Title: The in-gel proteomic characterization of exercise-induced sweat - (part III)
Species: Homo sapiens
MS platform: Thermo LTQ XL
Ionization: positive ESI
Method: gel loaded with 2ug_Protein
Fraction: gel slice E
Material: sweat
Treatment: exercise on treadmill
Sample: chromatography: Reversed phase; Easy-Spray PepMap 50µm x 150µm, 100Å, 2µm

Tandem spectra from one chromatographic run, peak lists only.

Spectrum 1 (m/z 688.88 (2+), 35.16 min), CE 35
very strong (over 60%):
303.21, 678.44
strong (25 to 60%):
418.27, 531.39, 580.01, 588.86, 670.91, 791.48, 1063.61, 1074.47
medium (5 to 25%):
550.37, 568.15, 663.61, 664.45, 671.54, 679.93, 828.48, 829.55, 892.58, 941.60, 1006.65, 1056.56

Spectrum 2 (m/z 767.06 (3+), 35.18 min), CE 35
very strong (over 60%):
1077.30
strong (25 to 60%):
755.52, 1068.45
medium (5 to 25%):
596.60, 605.55, 653.15, 662.13, 719.61, 749.61, 862.57, 977.47, 978.47, 1012.21, 1020.50, 1021.22, 1059.42, 1060.13, 1069.12
weak (up to 5%):
644.33, 746.77, 834.17, 1090.58

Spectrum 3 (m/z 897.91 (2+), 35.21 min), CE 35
very strong (over 60%):
777.49
strong (25 to 60%):
690.46, 778.53, 880.23, 1000.47
medium (5 to 25%):
447.32, 633.47, 691.44, 774.36, 869.44, 872.55, 881.07, 887.42, 1001.51, 1003.62, 1018.36, 1087.44, 1088.49, 1105.49, 1330.55, 1331.62, 1348.58

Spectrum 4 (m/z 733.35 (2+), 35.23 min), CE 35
very strong (over 60%):
889.44, 960.40, 1165.59
strong (25 to 60%):
301.26, 464.24, 577.23, 611.30, 708.57, 714.48, 715.30, 723.33, 855.36, 1002.56
medium (5 to 25%):
506.37, 663.20, 701.62, 704.42, 710.41, 711.18, 724.16, 984.36, 1224.59

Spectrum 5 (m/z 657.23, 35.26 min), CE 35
very strong (over 60%):
366.11, 647.79
strong (25 to 60%):
204.05, 593.15, 638.35, 639.33, 648.61
medium (5 to 25%):
273.68, 301.20, 535.08, 581.59, 601.57, 602.79, 610.74, 611.46, 620.47, 621.19, 628.99, 634.74, 636.31, 640.35, 644.69

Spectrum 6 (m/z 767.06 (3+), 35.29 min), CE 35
very strong (over 60%):
1068.36, 1077.01, 1077.63
strong (25 to 60%):
755.56, 977.54
medium (5 to 25%):
587.63, 596.38, 605.52, 652.87, 653.60, 662.04, 719.44, 746.20, 749.65, 862.52, 964.15, 978.54, 1011.72, 1020.73, 1059.88, 1069.13, 1090.61

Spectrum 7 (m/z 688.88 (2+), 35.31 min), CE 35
very strong (over 60%):
678.46
strong (25 to 60%):
303.17, 418.25, 531.43, 580.03, 588.87, 671.30, 791.51, 1063.63, 1074.50
medium (5 to 25%):
550.25, 551.18, 568.33, 569.40, 664.48, 670.26, 679.79, 828.44, 892.55, 941.54, 1006.64, 1056.54

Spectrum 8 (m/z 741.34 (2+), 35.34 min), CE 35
very strong (over 60%):
813.63, 1017.73
strong (25 to 60%):
274.22, 387.33, 500.45, 590.88, 591.59, 685.48, 731.77, 814.61, 960.62, 1018.70, 1181.72, 1206.55, 1305.64
medium (5 to 25%):
571.43, 692.45, 726.37, 961.75, 1076.55, 1093.54, 1180.81

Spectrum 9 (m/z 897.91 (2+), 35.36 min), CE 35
very strong (over 60%):
777.44
strong (25 to 60%):
690.39, 879.96, 1000.34
medium (5 to 25%):
447.30, 633.44, 759.47, 774.28, 824.65, 869.32, 872.56, 873.62, 880.63, 887.39, 982.34, 1003.56, 1018.39, 1069.52, 1087.37, 1105.52, 1330.56, 1348.56

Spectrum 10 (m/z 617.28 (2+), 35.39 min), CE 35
very strong (over 60%):
608.54, 960.45
strong (25 to 60%):
246.11, 301.19, 345.18, 599.48, 726.43, 889.49, 933.28
medium (5 to 25%):
274.12, 286.11, 371.26, 399.12, 464.16, 598.66, 605.22, 607.71, 770.36, 779.06, 890.59, 915.45, 961.59

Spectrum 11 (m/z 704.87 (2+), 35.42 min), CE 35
very strong (over 60%):
668.39, 781.47, 944.55
strong (25 to 60%):
686.98, 1045.63, 1158.67
medium (5 to 25%):
404.34, 447.25, 465.27, 505.33, 560.23, 570.91, 592.10, 610.15, 628.28, 695.98, 723.34, 741.46, 886.43, 1044.92, 1157.52, 1175.49

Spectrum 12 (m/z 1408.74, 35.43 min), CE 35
very strong (over 60%):
1390.69
strong (25 to 60%):
668.39
medium (5 to 25%):
505.39, 560.33, 723.22, 781.55, 863.31, 881.60, 944.67, 994.44, 1026.43, 1044.50, 1045.68, 1062.49, 1139.54, 1157.56, 1175.49, 1226.52, 1244.62, 1262.53, 1364.74, 1372.69
